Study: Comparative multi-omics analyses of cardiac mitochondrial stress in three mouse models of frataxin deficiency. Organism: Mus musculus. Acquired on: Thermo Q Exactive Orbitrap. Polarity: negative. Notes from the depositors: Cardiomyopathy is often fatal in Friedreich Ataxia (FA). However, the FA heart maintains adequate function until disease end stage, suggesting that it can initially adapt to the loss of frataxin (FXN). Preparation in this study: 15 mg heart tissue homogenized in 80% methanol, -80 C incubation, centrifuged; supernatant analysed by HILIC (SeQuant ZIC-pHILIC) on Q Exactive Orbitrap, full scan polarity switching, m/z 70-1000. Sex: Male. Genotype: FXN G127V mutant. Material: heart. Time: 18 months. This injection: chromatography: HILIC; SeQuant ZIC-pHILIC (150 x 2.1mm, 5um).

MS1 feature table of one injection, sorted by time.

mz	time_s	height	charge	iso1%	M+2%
127.034	794	1.8e4	-	-	-
115.000	795	4.1e4	-	-	-
215.017	795	4.0e4	-	-	-
96.987	795	2.5e4	-	-	-
194.997	795	2.3e4	-	-	-
190.026	795	2.3e4	-	-	-
153.056	795	2.3e4	-	-	-
215.005	795	2.3e4	-	-	-
230.982	795	2.1e4	-	-	-
114.002	795	2.0e4	-	-	-
237.098	795	1.7e4	-	-	-
144.981	795	1.7e4	-	-	-
386.969	797	9.6e4	-	-	-
460.028	797	9.0e4	-	-	-
175.025	797	4.0e4	-	-	-
148.040	797	3.2e4	-	-	-
161.006	797	2.6e4	-	-	-
149.036	797	2.1e4	-	-	-
190.051	797	1.9e4	-	-	-
132.975	798	1.2e5	-	-	-
185.082	798	4.0e4	-	-	-
142.014	798	3.1e4	-	-	-
234.098	798	2.7e4	-	-	-
685.005	798	2.6e4	-	-	-
303.012	798	2.4e4	-	-	-
236.988	798	2.1e4	-	-	-
558.004	798	2.0e4	-	-	-
129.970	798	1.9e4	-	-	-
106.041	798	1.8e4	-	-	-
168.041	798	1.5e4	-	-	-
141.067	798	1.2e4	-	-	-
168.030	799	5.0e4	-	-	-
155.035	799	4.2e4	-	-	-
132.996	799	4.1e4	-	-	-
349.022	799	3.6e4	-	-	-
415.026	799	3.2e4	-	-	-
482.009	799	3.0e4	-	-	-
535.037	799	2.4e4	-	-	-
194.046	799	2.3e4	-	-	-
133.034	799	2.3e4	-	-	-
213.026	799	1.8e4	-	-	-
157.014	799	1.5e4	-	-	-
145.087	801	2.5e4	-	-	-
150.042	801	2.3e4	-	-	-
125.900	801	1.9e4	-	-	-
89.044	801	1.8e4	-	-	-
742.038	801	1.6e4	-	-	-
196.025	801	1.5e4	-	-	-
183.066	801	1.4e4	-	-	-
622.080	802	7.4e4	-	-	-
574.936	802	4.3e4	-	-	-
268.916	802	2.1e4	-	-	-
152.071	802	1.9e4	-	-	-
105.038	802	1.8e4	-	-	-
131.054	802	1.8e4	-	-	-
587.029	802	1.8e4	-	-	-
137.043	802	1.7e4	-	-	-
145.041	802	1.7e4	-	-	-
170.082	802	1.6e4	-	-	-
476.958	803	1.0e5	-	-	-
454.976	803	7.7e4	-	-	-
536.068	803	4.4e4	-	-	-
193.062	803	1.6e4	-	-	-
341.025	804	9.8e4	-	-	-
639.011	804	5.0e4	-	-	-
182.997	804	4.8e4	-	-	-
281.004	804	3.4e4	-	-	-
429.020	804	3.3e4	-	-	-
617.028	804	3.1e4	-	-	-
384.033	804	2.9e4	-	-	-
736.987	804	2.7e4	-	-	-
157.025	804	2.0e4	-	-	-
212.980	804	2.0e4	-	-	-
431.036	804	1.8e4	-	-	-
125.047	804	1.6e4	-	-	-
401.029	804	1.6e4	-	-	-
660.992	804	1.5e4	-	-	-
236.948	804	1.5e4	-	-	-
199.097	804	1.4e4	-	-	-
498.940	806	3.4e4	-	-	-
130.014	806	2.2e4	-	-	-
118.005	806	1.8e4	-	-	-
758.969	806	1.8e4	-	-	-
191.046	806	1.7e4	-	-	-
327.114	806	1.6e4	-	-	-
358.948	807	6.9e4	-	-	-
541.034	807	4.9e4	-	-	-
387.081	807	4.6e4	-	-	-
199.001	807	3.3e4	-	-	-
128.040	807	2.8e4	-	-	-
259.037	807	2.7e4	-	-	-
596.917	807	2.4e4	-	-	-
177.048	807	2.2e4	-	-	-
485.099	807	1.6e4	-	-	-
109.008	807	1.4e4	-	-	-
467.044	808	3.9e4	-	-	-
113.989	808	2.9e4	-	-	-
416.966	808	2.7e4	-	-	-
400.963	808	1.8e4	-	-	-
112.987	808	1.7e4	-	-	-
296.008	810	3.4e4	-	-	-
150.001	810	3.4e4	-	-	-
314.019	810	2.9e4	-	-	-
197.895	810	1.8e4	-	-	-
89.046	810	1.7e4	-	-	-
201.113	810	1.4e4	-	-	-
185.057	810	1.3e4	-	-	-
742.067	811	2.9e4	-	-	-
159.965	811	1.4e4	-	-	-
334.879	811	1.3e4	-	-	-
177.055	811	1.3e4	-	-	-
460.984	811	1.2e4	-	-	-
112.056	811	1.1e4	-	-	-
349.054	812	2.9e4	-	-	-
280.013	812	1.9e4	-	-	-
300.039	812	1.2e4	-	-	-
173.057	812	1.2e4	-	-	-
164.994	814	1.7e4	-	-	-
165.019	815	1.1e5	-	-	-
402.995	815	6.7e4	-	-	-
254.913	815	5.1e4	-	-	-
456.847	815	1.7e4	-	-	-
276.937	815	1.6e4	-	-	-
412.870	815	1.6e4	-	-	-
112.012	815	1.6e4	-	-	-
444.032	815	1.2e4	-	-	-
298.931	816	5.0e4	-	-	-
125.044	816	2.1e4	-	-	-
274.872	816	2.1e4	-	-	-
135.056	816	1.6e4	-	-	-
156.925	816	1.3e4	-	-	-
187.061	816	1.2e4	-	-	-
137.967	816	1.2e4	-	-	-
150.001	818	3.3e4	-	-	-
564.063	818	2.0e4	-	-	-
155.010	818	1.9e4	-	-	-
125.900	818	1.5e4	-	-	-
434.851	818	1.5e4	-	-	-
134.943	818	1.2e4	-	-	-
138.039	818	1.2e4	-	-	-
306.940	819	3.0e4	-	-	-
506.991	819	2.1e4	-	-	-
177.047	819	1.8e4	-	-	-
131.054	819	1.6e4	-	-	-
308.057	819	1.4e4	-	-	-
109.008	819	1.4e4	-	-	-
195.906	819	1.3e4	-	-	-
423.022	820	2.9e4	-	-	-
228.996	820	2.7e4	-	-	-
326.973	820	2.3e4	-	-	-
121.004	820	1.5e4	-	-	-
197.045	820	1.5e4	-	-	-
272.883	820	1.3e4	-	-	-
193.050	820	1.3e4	-	-	-
200.056	820	1.1e4	-	-	-
117.929	822	1.7e4	-	-	-
89.002	822	1.6e4	-	-	-
231.006	822	1.2e4	-	-	-
429.050	822	1.2e4	-	-	-
148.015	823	2.3e4	-	-	-
110.001	823	1.7e4	-	-	-
136.015	823	1.2e4	-	-	-
272.000	824	4.8e4	-	-	-
175.036	824	4.7e4	-	-	-
201.113	824	1.6e4	-	-	-
238.910	824	1.3e4	-	-	-
132.057	824	1.3e4	-	-	-
338.066	826	9.1e4	-	-	-
261.073	826	2.7e4	-	-	-
247.166	826	2.5e4	-	-	-
288.084	826	2.4e4	-	-	-
181.050	826	1.7e4	-	-	-
173.009	826	1.6e4	-	-	-
241.217	826	1.2e4	-	-	-
587.978	827	2.8e4	-	-	-
293.486	827	2.7e4	-	-	-
243.062	827	2.1e4	-	-	-
286.033	827	2.1e4	-	-	-
851.061	827	1.4e4	-	-	-
135.024	827	1.4e4	-	-	-
263.976	827	1.3e4	-	-	-
206.046	827	1.3e4	-	-	-
198.077	827	1.3e4	-	-	-
282.029	828	5.3e4	-	-	-
150.001	828	3.2e4	-	-	-
150.042	828	2.0e4	-	-	-
161.010	828	1.3e4	-	-	-
306.067	829	8.4e4	2	30	-
829.079	829	2.9e4	-	-	-
177.047	829	2.3e4	-	-	-
649.093	829	1.6e4	-	-	-
127.076	829	1.3e4	-	-	-
709.121	831	9.2e4	1	31	-
731.103	831	7.1e4	1	27	-
655.109	831	3.3e4	-	-	-
127.034	831	1.4e4	-	-	-
747.070	831	1.2e4	-	-	-
247.057	832	4.4e4	-	-	-
263.475	832	4.4e4	-	-	-
236.988	832	1.4e4	-	-	-
444.032	832	1.4e4	-	-	-
190.036	833	5.4e4	-	-	-
753.084	833	3.5e4	-	-	-
325.071	835	1.7e4	-	-	-
112.012	835	1.4e4	-	-	-
181.062	836	2.4e4	-	-	-
152.002	836	2.4e4	-	-	-
175.040	836	1.2e4	-	-	-
199.097	836	1.2e4	-	-	-
165.040	837	6.9e4	-	-	-
172.025	837	1.2e4	-	-	-
196.025	837	1.2e4	-	-	-
209.030	839	1.2e5	-	-	-
195.992	839	7.7e4	-	-	-
154.975	839	4.2e4	-	-	-
184.985	840	1.2e5	-	-	-
118.998	840	5.2e4	-	-	-
300.541	840	3.3e4	-	-	-
150.001	840	3.1e4	-	-	-
128.040	840	2.3e4	-	-	-
554.122	840	1.3e4	-	-	-
403.555	840	1.2e4	-	-	-
192.023	841	3.4e4	-	-	-
149.009	841	2.0e4	-	-	-
602.090	843	2.8e4	-	-	-
128.031	843	2.1e4	-	-	-
274.872	843	1.6e4	-	-	-
181.014	843	1.3e4	-	-	-
186.041	843	1.2e4	-	-	-
89.022	844	3.3e4	-	-	-
128.030	844	2.3e4	-	-	-
191.046	844	1.5e4	-	-	-
236.023	845	7.3e4	-	-	-
313.004	845	3.1e4	-	-	-
170.997	845	2.0e4	-	-	-
235.046	845	1.4e4	-	-	-
203.056	845	1.3e4	-	-	-
303.083	847	4.9e4	-	-	-
128.039	847	2.1e4	-	-	-
275.088	847	1.7e4	-	-	-
150.001	848	3.1e4	-	-	-
588.074	848	2.3e4	-	-	-
276.937	848	1.5e4	-	-	-
109.008	848	1.4e4	-	-	-
285.073	848	1.4e4	-	-	-
260.976	849	7.8e4	-	-	-
687.050	849	6.5e4	1	19	-
238.981	849	2.9e4	-	-	-
260.963	849	1.7e4	-	-	-
119.024	849	1.6e4	-	-	-
214.981	849	1.5e4	-	-	-
143.021	849	1.5e4	-	-	-
125.047	849	1.4e4	-	-	-
434.851	849	1.3e4	-	-	-
164.957	849	1.2e4	-	-	-
183.066	849	1.2e4	-	-	-
807.008	851	1.4e4	-	-	-
358.942	851	1.3e4	-	-	-
191.010	851	1.3e4	-	-	-
709.032	852	1.8e4	-	-	-
130.060	852	1.7e4	-	-	-
785.025	852	1.6e4	-	-	-
197.045	852	1.4e4	-	-	-
193.050	852	1.3e4	-	-	-
144.981	852	1.3e4	-	-	-
136.991	852	1.2e4	-	-	-
243.062	854	1.8e4	-	-	-
156.925	854	1.4e4	-	-	-
163.999	854	1.2e4	-	-	-
205.071	854	1.1e4	-	-	-
261.073	855	4.3e4	-	-	-
299.006	855	2.8e4	-	-	-
181.009	855	2.1e4	-	-	-
181.947	855	1.7e4	-	-	-
118.969	855	1.6e4	-	-	-
394.906	855	1.2e4	-	-	-
387.045	856	5.0e4	-	-	-
282.957	856	3.5e4	-	-	-
283.028	856	2.9e4	-	-	-
195.906	856	2.4e4	-	-	-
189.124	856	2.3e4	-	-	-
388.993	856	1.9e4	-	-	-
276.940	856	1.9e4	-	-	-
410.880	856	1.3e4	-	-	-
146.036	856	1.2e4	-	-	-
157.033	856	1.1e4	-	-	-
270.102	858	6.5e4	-	-	-
223.020	858	4.3e4	-	-	-
154.928	858	4.0e4	-	-	-
272.883	858	2.5e4	-	-	-
168.005	858	1.9e4	-	-	-
136.007	858	1.8e4	-	-	-
128.018	858	1.6e4	-	-	-
320.913	858	1.4e4	-	-	-
132.057	858	1.3e4	-	-	-
112.012	858	1.3e4	-	-	-
311.049	859	3.0e4	-	-	-
395.088	859	2.4e4	-	-	-
409.026	859	1.5e4	-	-	-
143.991	859	1.4e4	-	-	-
305.023	859	1.2e4	-	-	-
328.925	859	1.2e4	-	-	-
169.025	860	1.7e4	-	-	-
170.082	860	1.4e4	-	-	-
229.046	862	1.8e4	-	-	-
172.958	862	1.8e4	-	-	-
292.958	862	1.7e4	-	-	-
247.057	863	8.1e4	-	-	-
351.057	863	1.8e4	-	-	-
132.995	863	1.4e4	-	-	-
206.046	863	1.3e4	-	-	-
388.008	864	4.2e4	-	-	-
186.965	864	2.2e4	-	-	-
288.950	864	2.1e4	-	-	-
210.972	866	3.1e4	-	-	-
177.055	866	1.3e4	-	-	-
150.001	867	3.2e4	-	-	-
208.937	867	2.2e4	-	-	-
139.023	867	2.1e4	-	-	-
304.982	867	1.7e4	-	-	-
166.975	868	6.5e4	-	-	-
168.981	868	5.6e4	-	-	-
254.904	868	3.1e4	-	-	-
112.987	868	2.2e4	-	-	-
121.004	868	1.3e4	-	-	-
744.083	870	3.8e4	-	-	-
176.926	870	2.1e4	-	-	-
119.039	870	2.1e4	-	-	-
176.046	870	2.1e4	-	-	-
137.044	870	1.4e4	-	-	-
178.963	871	7.5e4	-	-	-
194.920	871	6.5e4	-	-	-
254.894	871	3.0e4	-	-	-
96.963	871	2.7e4	-	-	-
485.975	871	2.6e4	-	-	-
172.098	871	2.3e4	-	-	-
195.000	871	2.1e4	-	-	-
119.031	871	1.7e4	-	-	-
194.939	871	1.7e4	-	-	-
156.939	871	1.6e4	-	-	-
125.047	871	1.5e4	-	-	-
187.025	871	1.2e4	-	-	-
371.538	872	1.2e5	2	27	-
535.084	872	9.8e4	2	34	-
463.993	872	8.3e4	-	-	-
218.905	872	6.2e4	-	-	-
583.942	872	2.2e4	-	-	-
338.854	872	1.9e4	-	-	-
330.851	872	1.7e4	-	-	-
205.025	872	1.4e4	-	-	-
192.958	872	1.3e4	-	-	-
108.996	872	1.3e4	-	-	-
314.877	874	8.3e4	-	-	-
167.504	874	5.3e4	-	-	-
330.842	874	2.9e4	-	-	-
218.914	874	1.5e4	-	-	-
89.002	874	1.5e4	-	-	-
144.981	874	1.3e4	-	-	-
336.858	875	1.1e5	-	-	-
97.959	875	4.6e4	-	-	-
135.031	875	3.7e4	-	-	-
150.001	875	3.0e4	-	-	-
320.977	875	2.2e4	-	-	-
135.895	875	1.8e4	-	-	-
131.054	875	1.7e4	-	-	-
110.001	875	1.6e4	-	-	-
177.055	875	1.4e4	-	-	-
241.217	875	1.3e4	-	-	-
159.041	875	1.2e4	-	-	-
196.885	876	1.2e5	-	-	-
176.917	876	8.5e4	-	-	-
433.983	876	7.8e4	-	-	-
98.964	876	5.3e4	-	-	-
118.942	876	5.0e4	-	-	-
218.944	876	3.3e4	-	-	-
456.807	876	2.3e4	-	-	-
232.883	876	2.2e4	-	-	-
292.896	876	2.1e4	-	-	-
178.950	876	2.0e4	-	-	-
204.030	876	1.9e4	-	-	-
197.885	876	1.6e4	-	-	-
314.864	876	1.6e4	-	-	-
198.927	876	1.5e4	-	-	-
276.918	876	1.3e4	-	-	-
131.082	878	8.4e4	-	-	-
259.839	878	5.7e4	-	-	-
238.891	878	4.8e4	-	-	-
254.949	878	3.5e4	-	-	-
455.964	878	3.2e4	-	-	-
553.931	878	2.7e4	-	-	-
314.886	878	2.4e4	-	-	-
198.950	878	1.8e4	-	-	-
127.076	878	1.7e4	-	-	-
260.953	878	1.4e4	-	-	-
232.010	879	8.2e4	-	-	-
336.868	879	5.2e4	-	-	-
288.987	879	3.2e4	-	-	-
260.873	879	1.9e4	-	-	-
352.833	879	1.5e4	-	-	-
185.057	879	1.4e4	-	-	-
